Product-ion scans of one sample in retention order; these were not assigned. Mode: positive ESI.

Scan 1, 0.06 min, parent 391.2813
Peak m/z	intensity [%]
71.091	8.5
113.074	32.7
148.985	100.0
166.942	23.7
260.973	22.8
279.090	93.0
373.215	6.1

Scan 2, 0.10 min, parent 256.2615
Peak m/z	intensity [%]
97.093	10.2
100.953	6.8
122.983	6.9
138.163	9.4
169.129	7.2
183.007	12.8
185.198	7.5
200.158	10.7
215.809	7.4
220.114	12.9
226.225	11.2
237.207	9.8
238.263	100.0
239.256	41.4

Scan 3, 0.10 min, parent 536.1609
Peak m/z	intensity [%]
149.044	54.9
167.054	21.3
221.083	9.2
223.062	7.3
225.041	7.8
239.094	6.8
281.049	47.6
299.060	100.0
341.017	6.1
344.974	32.7
359.025	12.5
415.034	16.4

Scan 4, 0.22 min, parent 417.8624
Peak m/z	intensity [%]
121.036	13.6
165.987	15.0
218.928	27.3
275.340	27.0
305.201	19.5
327.198	13.7
355.854	16.2
357.805	23.9
359.043	36.1
382.266	15.4
395.092	95.8
399.793	100.0
400.655	29.8
401.345	33.1

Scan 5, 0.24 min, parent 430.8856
Peak m/z	intensity [%]
208.930	14.1
318.994	40.7
319.978	4.7
320.868	100.0
340.982	4.5
342.111	8.5
343.081	10.3
389.833	3.2
412.840	8.4

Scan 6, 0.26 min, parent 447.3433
Peak m/z	intensity [%]
85.119	16.6
99.121	18.5
123.132	5.0
141.144	47.4
148.938	4.8
289.017	90.1
307.177	19.7
343.227	3.1
403.864	7.2
406.777	4.3
409.397	3.8
428.927	7.6
430.072	9.1
431.128	100.0

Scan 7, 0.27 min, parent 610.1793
Peak m/z	intensity [%]
149.044	16.6
167.054	5.8
221.083	26.8
239.094	15.4
281.049	11.5
285.008	35.5
299.060	23.4
344.975	7.5
355.068	100.0
400.983	9.7
415.035	9.7
418.993	8.9

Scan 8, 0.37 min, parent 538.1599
Peak m/z	intensity [%]
149.044	67.9
151.041	14.7
167.054	26.0
221.082	7.5
281.049	36.4
282.048	11.6
283.047	39.6
299.060	81.6
300.060	35.5
301.057	100.0
345.972	8.0
346.971	26.7
361.023	22.5
417.032	56.5

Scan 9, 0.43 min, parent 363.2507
Peak m/z	intensity [%]
99.067	42.1
148.980	24.4
193.114	4.8
205.068	5.5
245.201	4.3
247.093	100.0
265.218	36.2
291.169	4.9
303.105	9.2
326.798	6.2
344.716	19.5
345.348	25.0
346.185	8.2

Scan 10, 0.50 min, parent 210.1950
Peak m/z	intensity [%]
113.119	4.2
138.073	100.0
138.841	5.7
153.031	23.3
163.110	3.1
192.231	11.9
193.091	3.3

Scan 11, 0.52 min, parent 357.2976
Peak m/z	intensity [%]
71.103	10.1
113.144	16.8
115.005	59.7
132.915	16.1
227.113	14.8
245.147	100.0
299.071	8.7
309.899	6.9
312.045	10.8
315.743	21.1
316.815	13.4
339.018	26.5
340.033	28.3
340.968	7.2

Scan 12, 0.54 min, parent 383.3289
Peak m/z	intensity [%]
163.154	39.9
189.196	33.8
191.115	40.3
225.054	31.9
239.273	52.3
247.271	47.5
248.209	32.8
251.012	28.5
306.820	26.3
323.923	28.0
327.082	29.4
339.129	37.4
365.380	100.0
366.420	28.1

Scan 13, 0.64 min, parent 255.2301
Peak m/z	intensity [%]
99.112	5.6
137.040	4.9
141.139	4.8
193.131	4.0
195.133	8.1
199.195	5.3
205.176	4.6
209.220	9.8
213.133	7.4
214.091	6.8
219.192	29.3
225.208	5.1
237.141	100.0
238.092	14.7

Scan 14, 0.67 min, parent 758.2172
Peak m/z	intensity [%]
184.035	8.3
281.023	100.0
283.061	3.5
295.053	3.6
340.923	15.1
355.112	12.2
429.114	56.5
503.061	79.9
519.237	3.9
573.706	4.0
713.874	4.1
736.007	7.2
740.278	16.6
741.480	6.6

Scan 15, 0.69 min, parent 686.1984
Peak m/z	intensity [%]
340.921	11.9
342.013	3.7
343.035	12.5
355.023	13.9
356.141	8.5
357.055	12.5
429.140	41.1
430.250	35.1
431.110	100.0
432.054	7.3
445.190	4.3
588.560	5.2
625.855	6.0
653.053	3.9

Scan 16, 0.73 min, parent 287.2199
Peak m/z	intensity [%]
168.823	20.4
176.991	100.0
178.047	18.6
181.017	11.6
204.969	20.1
223.079	13.6
226.953	20.5
228.084	24.0
229.027	26.7
246.122	13.4
252.255	14.3
259.272	11.8
269.262	81.9
270.071	98.3

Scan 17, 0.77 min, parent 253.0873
Peak m/z	intensity [%]
138.114	16.9
171.133	7.4
178.159	11.9
183.126	10.5
195.098	16.3
196.030	21.3
197.114	10.7
197.920	6.3
206.968	5.9
210.155	10.1
211.143	9.7
217.274	8.2
235.110	100.0
236.118	32.3

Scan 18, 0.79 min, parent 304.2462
Peak m/z	intensity [%]
83.109	16.3
130.989	20.4
145.997	23.2
215.138	23.8
217.108	26.1
241.055	23.4
243.906	43.7
247.225	21.9
261.789	14.6
262.858	41.0
268.976	16.5
286.194	100.0
287.191	67.3
288.030	21.9

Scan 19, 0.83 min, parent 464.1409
Peak m/z	intensity [%]
109.040	3.4
200.117	3.0
290.112	3.5
383.014	4.1
405.029	3.8
406.932	3.7
419.404	32.5
420.748	3.2
422.707	5.3
432.689	4.2
446.157	21.1
447.130	100.0

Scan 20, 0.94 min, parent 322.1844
Peak m/z	intensity [%]
173.031	4.0
196.221	3.7
202.167	5.4
258.243	3.9
261.263	5.2
262.089	18.5
277.165	100.0
278.076	11.0
281.834	11.2
302.056	4.3
304.072	36.9
305.012	15.1
308.286	3.9

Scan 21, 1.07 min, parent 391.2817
Peak m/z	intensity [%]
113.092	31.1
148.950	100.0
166.981	14.3
261.062	25.2
279.088	92.2

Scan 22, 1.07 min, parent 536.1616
Peak m/z	intensity [%]
149.044	43.5
167.054	19.5
221.083	9.6
223.062	8.5
225.042	4.0
239.093	5.6
281.049	48.8
299.060	100.0
341.015	7.3
344.974	25.1
359.026	16.3
415.034	40.6

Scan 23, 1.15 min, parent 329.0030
Peak m/z	intensity [%]
175.012	8.4
176.963	8.7
187.115	11.2
251.003	36.7
252.954	100.0
253.788	3.8
269.189	3.2
270.263	3.1
284.877	5.7
293.177	3.6
311.130	18.1
312.221	3.1

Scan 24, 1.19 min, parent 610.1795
Peak m/z	intensity [%]
149.044	14.3
167.054	8.0
221.083	23.4
239.093	18.2
281.049	10.8
285.008	32.9
299.060	23.0
344.975	6.5
355.068	100.0
400.982	9.5
415.034	10.4
418.993	6.7

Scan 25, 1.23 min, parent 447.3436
Peak m/z	intensity [%]
85.108	13.1
99.118	24.5
141.009	62.2
289.036	78.0
307.137	39.4
316.014	3.6
323.283	3.6
326.067	3.6
330.850	3.5
402.928	5.9
403.923	4.5
425.291	4.2
431.037	100.0
431.890	11.1

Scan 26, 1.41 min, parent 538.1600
Peak m/z	intensity [%]
149.044	67.9
151.041	14.1
167.054	21.9
223.064	11.9
281.050	40.7
282.049	18.6
283.046	52.2
299.060	95.9
300.059	39.6
301.057	100.0
344.975	14.7
346.972	26.5
361.023	18.3
417.033	66.9

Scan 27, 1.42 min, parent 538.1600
Peak m/z	intensity [%]
281.001	9.1
282.131	3.7
283.025	17.4
505.055	38.1
520.027	6.4
521.075	100.0
521.827	6.5

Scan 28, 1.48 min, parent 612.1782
Peak m/z	intensity [%]
149.044	16.5
221.083	26.3
223.079	8.8
239.093	18.1
281.049	10.8
285.008	28.1
286.008	10.1
287.005	21.1
299.061	16.3
301.058	17.3
355.068	54.2
356.068	33.4
357.066	100.0
417.031	14.0

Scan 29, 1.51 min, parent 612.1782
Peak m/z	intensity [%]
221.201	4.8
280.955	6.8
283.059	4.3
355.011	48.7
356.078	43.0
357.055	100.0
371.993	5.8
567.093	3.3
567.928	4.2
579.123	11.9
595.114	8.5

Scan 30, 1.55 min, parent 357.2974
Peak m/z	intensity [%]
113.021	9.0
115.022	50.5
132.931	47.6
227.045	26.1
245.045	100.0
259.144	10.4
295.045	9.0
312.031	14.8
312.962	19.0
315.935	16.6
321.116	20.2
338.971	80.6
339.916	27.1
340.702	11.8

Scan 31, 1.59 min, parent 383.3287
Peak m/z	intensity [%]
133.025	18.2
191.136	17.7
207.158	17.6
239.251	17.8
247.223	99.9
271.182	16.0
301.090	18.9
321.193	24.0
323.242	51.2
326.243	21.0
339.001	18.6
343.014	16.9
365.310	100.0
374.814	16.3

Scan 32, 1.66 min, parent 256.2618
Peak m/z	intensity [%]
110.105	6.4
142.123	9.8
181.011	17.9
182.083	16.9
195.195	12.5
198.217	11.9
199.035	14.3
203.951	9.0
214.020	15.7
215.859	13.2
219.971	7.0
228.227	13.0
238.127	26.4
239.043	100.0

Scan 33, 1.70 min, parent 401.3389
Peak m/z	intensity [%]
163.148	8.2
171.087	7.9
191.154	6.9
203.247	8.1
217.127	5.8
229.155	9.4
257.145	5.8
285.258	11.4
300.885	5.2
340.752	8.7
341.746	7.1
365.319	46.8
383.311	100.0
384.345	16.8

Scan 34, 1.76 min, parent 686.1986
Peak m/z	intensity [%]
282.037	5.3
340.988	11.4
343.147	11.4
355.114	10.7
356.154	4.6
356.969	10.6
371.178	11.0
429.117	41.4
430.067	42.0
430.982	100.0
432.164	8.3
641.307	4.6
668.312	8.4
669.152	4.6

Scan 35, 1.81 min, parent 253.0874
Peak m/z	intensity [%]
98.133	3.4
111.059	3.5
137.074	9.6
138.137	7.3
178.113	8.1
196.198	35.0
207.090	7.2
217.252	16.6
233.055	4.0
235.196	100.0
236.159	22.8

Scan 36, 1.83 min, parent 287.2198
Peak m/z	intensity [%]
83.110	18.0
128.965	13.9
177.087	100.0
187.162	15.0
199.216	23.4
205.023	15.5
225.928	17.6
227.203	29.0
228.238	14.1
241.927	39.8
244.156	24.2
259.173	33.9
269.126	61.6
270.225	70.4

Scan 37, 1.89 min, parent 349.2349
Peak m/z	intensity [%]
85.101	60.1
99.137	16.4
149.029	23.9
163.194	22.1
232.992	81.4
233.735	28.3
247.159	55.0
258.863	15.6
291.793	23.6
304.007	47.5
304.944	23.0
331.187	100.0
332.018	20.6
333.018	22.9

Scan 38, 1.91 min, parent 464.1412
Peak m/z	intensity [%]
108.995	3.8
171.090	8.1
220.209	3.7
337.414	4.0
391.005	6.8
401.700	4.7
406.072	6.2
419.238	44.8
419.969	13.4
421.001	8.1
446.129	15.7
447.075	100.0
448.195	4.8
454.054	4.2

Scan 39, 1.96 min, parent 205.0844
Peak m/z	intensity [%]
115.108	8.7
117.981	5.1
125.093	4.2
133.011	12.0
145.103	14.6
149.137	22.0
163.869	50.9
177.081	7.0
178.973	20.5
187.185	100.0

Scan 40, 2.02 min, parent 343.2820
Peak m/z	intensity [%]
118.987	28.1
120.990	9.1
144.032	10.7
173.023	8.4
201.033	9.8
231.230	38.1
240.300	10.6
243.081	56.5
269.119	11.2
298.246	30.8
299.074	16.8
311.186	12.8
324.957	100.0
326.038	37.8

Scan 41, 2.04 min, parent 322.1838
Peak m/z	intensity [%]
197.118	4.7
202.158	3.1
203.114	5.7
211.016	3.4
223.052	8.5
267.119	3.1
273.958	4.1
277.111	100.0
280.189	6.6
280.823	6.6
282.062	5.7
287.286	3.9
304.114	29.2
305.043	18.2

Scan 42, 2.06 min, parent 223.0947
Peak m/z	intensity [%]
109.038	4.4
137.113	11.0
140.042	8.4
147.056	6.6
159.077	4.4
163.066	13.6
176.123	3.6
177.052	59.0
180.185	4.5
181.989	4.1
187.177	7.4
195.080	24.9
196.227	4.3
205.173	100.0

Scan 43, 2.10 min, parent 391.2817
Peak m/z	intensity [%]
113.060	30.2
148.925	89.5
166.983	19.4
261.076	16.5
279.123	100.0
373.238	3.3

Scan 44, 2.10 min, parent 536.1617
Peak m/z	intensity [%]
149.044	44.1
167.054	18.0
221.083	8.3
223.062	9.5
225.041	3.9
239.093	6.0
281.049	48.9
299.060	100.0
341.015	6.0
344.974	22.2
359.026	17.5
415.034	39.2

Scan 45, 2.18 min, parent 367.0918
Peak m/z	intensity [%]
187.119	18.7
193.223	18.0
227.189	10.5
233.205	14.6
271.109	19.0
275.131	13.6
298.191	11.1
307.221	22.1
309.063	100.0
317.243	14.3
332.189	11.2
340.168	26.3
349.156	60.6
350.231	23.6

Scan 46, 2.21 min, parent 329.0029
Peak m/z	intensity [%]
175.044	4.5
176.985	4.2
187.075	8.8
228.203	3.3
251.070	48.5
252.948	100.0
266.928	3.5
268.138	3.5
269.120	7.4
283.308	3.5
284.290	3.7
288.075	7.0
311.178	10.2
312.273	6.1

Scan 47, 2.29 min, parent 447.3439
Peak m/z	intensity [%]
141.031	66.8
148.989	4.9
188.074	4.8
289.055	82.1
307.130	27.8
342.978	3.2
344.081	3.1
388.059	3.5
402.192	3.3
402.898	10.6
413.457	3.7
429.059	15.7
429.736	6.6
431.068	100.0

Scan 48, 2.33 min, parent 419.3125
Peak m/z	intensity [%]
127.068	52.6
149.071	7.6
275.113	100.0
288.861	6.9
293.173	58.6
294.255	6.6
321.239	14.8
322.218	8.0
340.114	10.5
356.039	6.3
374.215	8.2
374.819	11.2
401.043	21.6
401.994	16.1

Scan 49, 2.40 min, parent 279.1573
Peak m/z	intensity [%]
139.136	4.4
149.033	16.1
167.053	13.3
205.022	100.0
207.213	12.6
215.051	3.8
217.251	3.3
218.926	4.3
236.226	11.6
237.066	5.7
237.963	3.2
243.304	4.2
250.946	5.0
261.154	33.6

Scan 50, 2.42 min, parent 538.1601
Peak m/z	intensity [%]
281.095	12.6
282.092	6.1
283.016	15.4
505.120	44.2
520.584	8.9
521.221	100.0

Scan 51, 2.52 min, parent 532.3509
Peak m/z	intensity [%]
319.107	4.5
375.169	100.0
431.231	77.8
487.293	30.6
532.351	4.5

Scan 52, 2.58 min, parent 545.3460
Peak m/z	intensity [%]
360.417	15.6
402.133	15.1
412.284	14.7
442.058	13.9
447.051	22.9
454.662	14.8
479.360	10.7
482.331	30.9
485.137	19.3
489.213	11.9
500.359	100.0
508.663	10.6
527.236	38.3
528.366	43.3

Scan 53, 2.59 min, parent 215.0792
Peak m/z	intensity [%]
95.085	12.9
132.959	30.5
154.125	17.2
154.942	24.4
155.117	19.8
159.118	14.7
173.959	19.0
174.854	22.9
192.864	36.5
197.129	21.4
198.147	22.0
210.875	23.2
215.077	100.0

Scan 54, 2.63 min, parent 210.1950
Peak m/z	intensity [%]
136.118	3.5
138.059	100.0
150.028	9.9
164.141	7.6
165.076	4.0
168.047	11.0
177.181	3.8
192.065	47.5
193.053	5.2

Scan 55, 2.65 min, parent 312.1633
Peak m/z	intensity [%]
121.061	7.3
163.103	3.3
191.095	6.1
207.245	3.6
249.081	23.6
266.234	10.3
267.091	100.0
268.088	3.6
270.189	3.3
276.202	3.4
280.088	4.2
284.233	4.0
294.159	30.5
295.269	14.6

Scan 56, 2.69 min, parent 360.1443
Peak m/z	intensity [%]
202.999	100.0
297.041	12.4
314.945	28.7
342.246	6.3
343.112	5.5

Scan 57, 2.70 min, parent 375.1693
Peak m/z	intensity [%]
263.045	100.0
319.107	82.0
375.170	17.2

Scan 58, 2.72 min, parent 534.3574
Peak m/z	intensity [%]
432.193	7.7
433.219	18.3
488.255	18.6
489.270	100.0
489.972	4.0
517.315	12.0

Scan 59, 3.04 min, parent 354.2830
Peak m/z	intensity [%]
103.036	100.0
175.019	65.0
336.048	6.8
337.159	34.0

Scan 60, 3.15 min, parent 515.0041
Peak m/z	intensity [%]
104.992	35.7
186.994	100.0
268.996	50.0

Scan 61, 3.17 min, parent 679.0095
Peak m/z	intensity [%]
104.992	12.0
186.994	45.6
268.997	100.0

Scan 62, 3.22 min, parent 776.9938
Peak m/z	intensity [%]
449.078	7.4
596.806	17.7
612.894	81.6
613.506	6.9
664.896	6.7
676.859	11.3
678.774	75.3
694.954	100.0
718.870	13.3
732.919	54.2
744.879	8.6
747.496	14.2
755.203	35.8
762.850	6.6

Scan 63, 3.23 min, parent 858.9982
Peak m/z	intensity [%]
342.101	5.3
678.853	18.8
680.700	7.9
760.876	100.0
776.868	45.8
784.533	10.1
786.450	10.8
798.513	14.2
814.129	4.7
814.964	44.1
829.462	9.7
837.542	11.2
841.526	14.6
844.903	9.3

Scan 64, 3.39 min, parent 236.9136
Peak m/z	intensity [%]
95.101	4.8
136.917	45.5
138.871	100.0
149.156	9.6
175.127	3.5
177.077	3.9
191.170	6.8
194.985	8.9
219.137	86.3

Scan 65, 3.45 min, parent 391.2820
Peak m/z	intensity [%]
113.103	35.4
148.950	100.0
166.955	20.3
260.219	3.6
261.085	24.3
279.032	86.7
292.872	3.8

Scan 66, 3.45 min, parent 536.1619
Peak m/z	intensity [%]
149.044	47.2
167.054	17.5
176.875	3.2
221.083	9.8
223.062	8.3
225.041	3.8
239.093	5.9
281.049	50.3
299.060	100.0
341.016	5.9
344.974	23.8
359.026	17.3
415.034	38.1

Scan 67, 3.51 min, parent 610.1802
Peak m/z	intensity [%]
149.044	35.1
167.055	14.5
221.083	41.2
225.042	6.6
239.093	29.5
268.975	3.5
281.050	20.5
285.008	100.0
299.060	49.7
344.974	16.7
355.068	79.0
400.982	19.6
415.032	5.3
418.993	17.0

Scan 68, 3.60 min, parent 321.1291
Peak m/z	intensity [%]
98.993	12.7
123.096	15.3
179.088	6.4
191.042	23.8
193.226	14.8
208.899	19.9
238.951	12.2
260.918	40.0
262.042	14.9
263.017	6.8
275.083	21.5
290.193	6.3
303.304	100.0
312.702	14.4

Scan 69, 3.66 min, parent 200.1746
Peak m/z	intensity [%]
84.099	21.7
89.074	38.1
112.019	19.5
131.107	5.4
141.150	8.7
143.024	100.0
157.052	37.1
169.048	9.4
182.068	3.6

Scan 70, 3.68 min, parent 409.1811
Peak m/z	intensity [%]
219.119	20.4
261.285	15.8
268.087	32.3
305.171	13.7
312.027	15.7
351.007	26.6
365.407	20.5
366.209	15.5
373.652	17.1
377.168	24.4
380.096	14.2
391.222	93.7
392.289	23.4
400.474	100.0

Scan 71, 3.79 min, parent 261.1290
Peak m/z	intensity [%]
143.933	15.0
145.168	11.6
153.022	17.6
159.107	10.2
164.088	5.4
177.062	32.7
200.876	26.0
205.085	42.5
207.174	17.3
215.198	13.8
217.018	36.6
229.107	6.0
229.824	18.4
243.182	100.0

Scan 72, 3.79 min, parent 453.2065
Peak m/z	intensity [%]
110.070	8.3
110.141	6.3
136.012	5.5
144.926	9.1
209.166	7.8
223.154	9.0
234.121	9.1
251.148	16.1
256.047	6.4
318.982	5.4
327.075	6.7
421.278	6.3
435.332	8.2
453.207	100.0

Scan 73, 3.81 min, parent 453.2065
Peak m/z	intensity [%]
251.167	10.6
263.216	26.4
308.285	9.7
313.193	13.8
315.198	11.3
353.738	10.0
365.383	16.1
379.389	12.3
392.296	10.3
392.969	10.0
408.196	13.4
408.907	26.6
421.073	9.7
435.262	100.0

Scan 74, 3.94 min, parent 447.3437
Peak m/z	intensity [%]
85.078	14.7
99.120	18.6
141.047	70.3
148.975	7.7
289.063	92.5
307.245	29.8
343.073	11.7
349.155	6.1
384.120	7.4
402.265	5.6
429.062	21.4
430.151	13.4
431.030	100.0
432.168	9.5

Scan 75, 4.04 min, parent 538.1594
Peak m/z	intensity [%]
281.064	7.6
282.089	5.9
283.074	13.1
505.140	42.2
520.216	9.8
521.097	100.0

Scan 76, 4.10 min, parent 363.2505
Peak m/z	intensity [%]
148.967	26.3
217.089	6.3
233.104	3.5
247.012	100.0
265.201	22.5
286.942	5.7
303.029	7.5
304.781	4.5
318.327	8.6
327.101	9.8
345.051	39.8
345.874	8.3

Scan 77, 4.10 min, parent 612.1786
Peak m/z	intensity [%]
133.085	21.4
149.044	19.8
221.083	23.7
223.079	14.2
239.093	22.6
285.008	30.8
286.007	14.2
287.004	23.9
299.059	21.1
301.056	19.6
355.067	63.7
356.068	37.7
357.065	100.0
417.029	11.5

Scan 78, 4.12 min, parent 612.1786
Peak m/z	intensity [%]
281.065	4.1
283.044	8.3
355.107	57.1
356.135	37.5
357.031	100.0
357.979	6.3
373.193	18.5
382.955	5.7
388.024	7.0
439.289	4.1
579.022	6.4
594.489	9.7
595.274	8.1
599.856	6.0

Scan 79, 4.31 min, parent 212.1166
Peak m/z	intensity [%]
114.036	5.0
139.143	7.3
140.179	8.3
143.963	4.1
153.146	27.7
154.054	6.2
155.036	12.7
168.185	10.2
170.146	7.7
176.082	4.5
180.178	100.0
192.182	9.8
194.241	28.4
195.131	42.3

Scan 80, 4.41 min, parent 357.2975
Peak m/z	intensity [%]
113.121	14.5
115.073	41.5
132.968	25.0
226.987	18.0
245.073	100.0
250.084	5.6
268.292	5.6
299.042	18.3
312.295	10.4
315.102	6.1
315.803	8.3
339.042	78.4
340.026	21.6
341.147	9.0

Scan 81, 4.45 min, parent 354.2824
Peak m/z	intensity [%]
103.066	100.0
175.081	69.9
295.019	6.8
309.248	41.7
318.305	5.3
336.157	29.6
337.158	28.9

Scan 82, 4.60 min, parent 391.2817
Peak m/z	intensity [%]
113.115	35.3
148.997	97.4
166.996	31.4
261.061	28.7
279.113	100.0
317.132	3.1
373.263	4.8

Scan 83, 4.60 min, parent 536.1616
Peak m/z	intensity [%]
149.044	44.7
167.054	17.7
221.083	9.7
223.062	9.2
225.042	3.3
239.093	5.5
281.049	47.8
299.060	100.0
341.016	6.8
344.974	20.1
359.026	14.1
415.034	37.7

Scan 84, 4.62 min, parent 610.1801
Peak m/z	intensity [%]
149.044	14.0
167.055	6.0
221.083	24.4
239.093	20.6
281.049	12.7
285.008	33.3
299.059	22.9
344.973	6.0
355.068	100.0
400.982	10.5
415.034	10.6
418.992	9.4

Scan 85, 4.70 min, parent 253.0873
Peak m/z	intensity [%]
121.106	6.9
138.144	22.2
165.188	4.4
176.913	4.5
193.126	9.9
195.103	20.7
196.109	26.6
207.163	13.1
210.255	8.6
211.098	18.5
217.233	33.8
225.211	6.2
235.140	100.0
236.193	39.5

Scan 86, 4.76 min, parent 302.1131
Peak m/z	intensity [%]
141.045	11.5
141.127	19.6
156.192	9.6
159.998	10.7
222.844	13.4
236.033	10.4
241.234	29.8
243.157	100.0
264.801	13.3
266.247	27.5
276.887	65.6

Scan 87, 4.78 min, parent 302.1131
Peak m/z	intensity [%]
141.113	12.0
165.174	9.7
225.029	11.2
230.273	9.8
239.124	16.4
241.110	20.6
243.189	27.5
256.192	12.3
257.192	52.6
266.149	22.6
267.128	13.8
270.257	23.8
284.213	84.0
285.225	100.0

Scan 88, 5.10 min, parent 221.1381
Peak m/z	intensity [%]
86.988	11.2
99.089	4.8
124.107	16.8
138.160	5.0
145.102	8.1
151.150	5.2
159.124	7.9
163.055	11.0
165.151	64.5
179.006	16.3
186.110	7.3
193.204	34.7
203.119	100.0
203.929	23.3

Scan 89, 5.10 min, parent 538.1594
Peak m/z	intensity [%]
149.044	78.7
150.042	11.6
151.041	18.8
167.054	29.2
281.049	25.0
282.050	13.7
283.047	38.2
299.060	74.3
300.061	29.8
301.057	100.0
344.974	19.6
345.974	12.0
346.971	40.0
417.034	27.1

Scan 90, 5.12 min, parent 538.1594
Peak m/z	intensity [%]
281.057	10.3
282.139	4.6
283.081	7.8
505.075	31.8
520.104	5.8
521.164	100.0
522.019	3.8

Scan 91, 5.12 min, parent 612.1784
Peak m/z	intensity [%]
149.044	20.3
221.083	25.7
223.078	13.2
239.094	16.8
285.007	34.4
286.008	15.9
287.005	21.3
299.061	19.7
301.055	18.7
355.067	57.7
356.068	41.8
357.065	100.0
402.980	13.4
420.992	13.1

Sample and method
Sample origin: Mus musculus
Method: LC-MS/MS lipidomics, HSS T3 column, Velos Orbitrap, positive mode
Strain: C57BL/6J
Material: lung
Dataset: Lipidomics reveals dramatic lipid compositional changes in the maturing postnatal lung
MassIVE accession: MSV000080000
